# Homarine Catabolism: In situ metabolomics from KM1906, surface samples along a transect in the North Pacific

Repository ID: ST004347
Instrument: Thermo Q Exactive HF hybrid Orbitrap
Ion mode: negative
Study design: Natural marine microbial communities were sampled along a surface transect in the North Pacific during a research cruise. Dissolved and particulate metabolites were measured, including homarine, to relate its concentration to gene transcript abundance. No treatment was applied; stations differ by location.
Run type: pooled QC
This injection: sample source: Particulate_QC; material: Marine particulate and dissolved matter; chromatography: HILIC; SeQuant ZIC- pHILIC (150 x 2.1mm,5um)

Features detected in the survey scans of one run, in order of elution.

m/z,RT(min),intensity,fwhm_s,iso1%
212.241,1.94,1.5e5,14,-
179.034,1.94,1.3e5,9,-
94.931,1.94,8.7e4,6,-
288.909,1.94,8.5e4,15,-
330.204,1.95,1.7e5,16,-
117.018,1.95,8.6e4,36,-
334.177,1.95,7.6e4,10,-
300.193,1.97,2.1e5,14,-
228.160,1.97,1.7e5,8,-
187.133,1.97,1.2e5,15,-
157.011,1.97,1.1e5,115,-
367.213,1.97,1.0e5,15,-
155.946,1.97,6.0e4,12,-
474.286,1.98,7.3e4,14,-
141.091,1.98,7.1e4,8,-
76.990,1.98,6.0e4,14,-
195.905,2.00,7.3e4,12,-
135.044,2.00,6.8e4,4,-
158.016,2.00,5.8e4,15,-
154.086,2.01,2.3e5,96,-
137.023,2.01,2.0e5,6,-
371.230,2.01,1.1e5,18,-
248.080,2.01,1.0e5,23,-
149.060,2.03,1.2e5,13,-
221.154,2.03,9.8e4,29,-
128.034,2.03,8.2e4,9,-
471.943,2.04,8.0e4,7,-
360.239,2.04,7.9e4,7,-
122.967,2.04,6.8e4,8,-
82.040,2.06,3.7e5,6,-
65.013,2.06,3.6e5,7,-
132.056,2.06,2.9e5,11,-
92.024,2.06,2.7e5,6,-
68.013,2.06,2.3e5,7,-
247.112,2.06,1.6e5,8,-
171.066,2.06,1.2e5,19,-
292.892,2.06,9.3e4,32,-
225.007,2.06,8.9e4,4,-
99.019,2.06,8.6e4,7,-
111.019,2.06,7.2e4,17,-
